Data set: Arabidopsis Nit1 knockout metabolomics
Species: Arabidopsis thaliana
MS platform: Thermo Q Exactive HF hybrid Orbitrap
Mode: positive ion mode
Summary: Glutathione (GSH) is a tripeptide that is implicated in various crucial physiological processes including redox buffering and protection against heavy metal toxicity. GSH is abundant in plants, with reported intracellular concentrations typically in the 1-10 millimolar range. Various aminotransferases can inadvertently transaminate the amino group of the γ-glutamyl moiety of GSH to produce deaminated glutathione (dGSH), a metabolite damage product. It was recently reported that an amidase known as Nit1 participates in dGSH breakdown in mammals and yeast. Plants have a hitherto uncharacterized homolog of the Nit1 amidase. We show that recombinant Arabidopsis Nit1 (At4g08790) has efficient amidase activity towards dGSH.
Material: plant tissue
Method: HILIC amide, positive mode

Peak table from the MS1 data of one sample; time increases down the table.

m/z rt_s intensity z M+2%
307.165 355 1.4e6 1 -
156.113 355 4.9e6 1 -
205.137 355 1.7e6 1 -
367.169 355 1.6e6 1 12
433.113 355 1.6e6 1 -
339.108 355 2.1e6 1 -
371.146 355 1.5e6 1 -
219.116 356 3.0e6 1 -
541.359 356 1.3e6 1 -
354.176 357 7.1e6 1 -
476.250 357 1.6e6 1 -
232.120 357 1.4e6 - -
88.076 358 7.9e6 - -
398.185 358 7.6e6 1 -
381.202 358 3.6e6 1 -
321.145 358 2.8e6 1 -
383.128 358 2.4e6 - -
119.053 358 2.4e6 - -
222.080 358 1.6e6 - -
221.084 358 1.5e6 - -
473.202 358 1.3e6 1 -
479.079 359 3.8e6 1 6
496.106 359 3.8e6 1 -
344.103 359 2.1e6 1 -
381.112 359 2.0e6 1 -
448.202 359 2.0e6 1 -
380.104 359 1.5e6 - -
99.778 359 1.2e6 - -
118.065 359 2.3e6 - -
461.239 360 1.3e6 1 -
485.166 360 8.1e6 1 6
449.069 360 4.5e6 1 6
483.122 360 4.3e6 1 8
418.192 360 1.3e6 1 -
92.276 360 1.2e6 - -
351.101 361 2.2e6 - -
189.048 361 1.9e6 - -
498.170 361 1.7e6 1 -
174.037 361 1.6e6 - -
635.272 361 2.1e6 1 -
377.146 361 2.1e6 - -
350.093 361 1.6e6 - -
498.093 361 1.6e6 1 -
287.160 361 1.3e6 - -
543.207 361 1.2e6 - -
388.124 361 1.6e6 1 -
148.025 362 1.0e7 1 8
328.089 362 2.4e6 1 -
90.091 362 2.2e6 - -
279.134 362 1.1e7 1 2
100.076 362 8.5e6 - -
156.113 362 3.5e6 - -
352.161 362 1.9e6 1 -
309.101 362 1.4e6 - -
158.027 363 6.2e6 1 -
502.192 363 7.3e6 1 4
141.087 363 1.8e6 - -
530.225 363 1.6e6 1 -
684.251 363 1.2e6 1 -
156.113 364 3.7e6 1 -
367.169 364 3.4e6 1 -
523.122 364 2.9e6 1 11
507.148 364 2.5e6 1 -
118.086 364 1.7e6 1 -
325.103 364 4.0e6 1 -
132.102 364 1.8e6 - -
355.187 365 9.1e6 1 -
243.183 365 2.5e6 - -
148.061 365 1.2e6 - -
360.166 365 1.8e6 1 -
160.133 365 1.4e6 - -
144.982 365 1.4e6 - -
522.291 365 1.3e6 1 -
377.169 365 1.2e6 1 -
146.064 365 6.1e6 - -
568.261 365 1.7e6 1 -
348.275 365 1.5e6 - -
335.124 365 1.4e6 1 -
472.161 366 6.8e6 1 4
502.171 366 5.8e6 1 6
465.187 366 2.5e6 1 -
540.127 366 1.7e6 1 -
262.119 366 1.6e6 1 -
207.138 366 1.4e6 1 -
323.118 366 1.5e6 1 -
170.093 367 3.0e6 1 -
333.156 367 1.6e6 1 9
532.251 367 1.4e6 1 -
118.098 367 1.4e6 - -
490.229 367 2.7e6 1 -
561.220 368 3.5e6 1 6
566.245 368 1.6e6 1 -
471.144 369 1.8e6 - -
462.140 369 1.6e6 1 -
533.214 369 1.8e6 1 -
120.102 370 3.2e6 1 -
200.092 370 2.2e6 - -
270.155 370 1.6e6 1 -
284.171 370 1.5e6 - -
157.097 370 1.2e6 1 -
100.076 370 8.2e6 - -
240.101 370 8.0e6 - -
315.159 370 1.5e6 - -
245.132 371 2.4e6 - -
159.124 371 1.7e6 - -
241.122 371 5.1e6 - -
256.139 371 1.3e6 - -
374.145 372 1.0e7 1 -
422.163 372 3.6e6 - -
196.087 372 3.2e6 - -
429.076 372 2.4e6 - -
199.071 372 1.6e6 - -
86.060 372 1.5e6 - -
101.079 372 1.2e6 - -
199.463 373 4.3e6 - -
87.068 373 5.1e6 - -
196.015 373 6.8e6 - -
196.084 373 3.8e6 - -
67.206 373 1.2e6 - -
192.751 374 4.4e6 - -
178.126 374 3.9e6 - -
65.129 374 3.6e6 - -
152.038 374 4.7e6 - -
195.313 374 4.6e6 - -
196.820 374 3.8e6 - -
389.005 374 3.1e6 - -
98.029 374 3.0e6 - -
393.253 374 2.8e6 - -
98.031 374 2.6e6 - -
98.277 374 2.4e6 - -
98.279 374 2.3e6 - -
65.130 374 1.8e6 - -
146.542 374 1.3e6 - -
114.091 375 6.2e6 - -
395.111 375 4.1e6 - -
215.087 375 3.5e6 - -
199.460 375 4.4e6 - -
642.404 375 2.2e6 - -
87.068 376 5.3e6 - -
192.754 376 4.4e6 - -
381.844 376 2.7e6 - -
400.739 376 2.7e6 - -
196.823 376 3.9e6 - -
391.159 377 6.5e6 - -
195.309 377 4.5e6 - -
395.123 377 4.2e6 - -
67.205 377 2.8e6 - -
393.261 377 2.7e6 - -
388.998 377 2.7e6 - -
781.234 377 2.2e6 - -
192.751 377 4.3e6 - -
199.463 377 4.1e6 - -
283.133 377 3.1e6 - -
196.012 378 5.1e6 - -
200.063 378 1.2e6 - -
86.060 378 1.7e6 - -
196.115 378 5.6e6 - -
196.091 379 1.7e6 - -
88.076 379 7.4e6 - -
196.819 380 2.1e6 - -
619.276 380 7.5e6 1 6
487.193 380 7.3e6 - -
814.333 380 4.6e6 1 -
313.132 380 3.8e6 - -
150.055 380 7.2e6 - -
151.079 380 5.8e6 - -
146.063 380 5.1e6 - -
215.150 380 3.4e6 - -
506.223 380 2.3e6 - -
508.188 380 2.1e6 - -
507.165 380 1.9e6 - -
100.076 381 1.1e7 - -
207.138 381 5.3e6 - -
205.101 381 4.2e6 - -
473.202 381 3.8e6 1 -
168.066 381 2.7e6 - -
668.258 381 1.5e6 - -
400.157 381 1.4e6 - -
239.113 381 7.1e6 1 -
158.027 381 4.6e6 - -
141.000 381 1.9e6 - -
231.134 382 2.7e6 - -
527.178 382 1.9e6 - -
308.149 382 1.6e6 - -
231.116 382 9.3e6 1 -
85.028 382 1.4e6 - -
145.050 383 1.7e6 - -
436.218 383 1.3e6 - -
403.117 383 2.0e6 - -
288.108 383 4.7e6 - -
309.157 383 3.2e6 2 -
483.164 383 1.8e6 1 -
199.189 383 1.2e6 - -
502.171 384 3.8e6 1 -
207.069 384 1.5e6 - -
358.150 384 7.7e6 1 -
492.208 384 5.7e6 1 -
150.113 384 2.6e6 - -
429.077 385 6.1e6 1 16
492.244 385 5.0e6 1 5
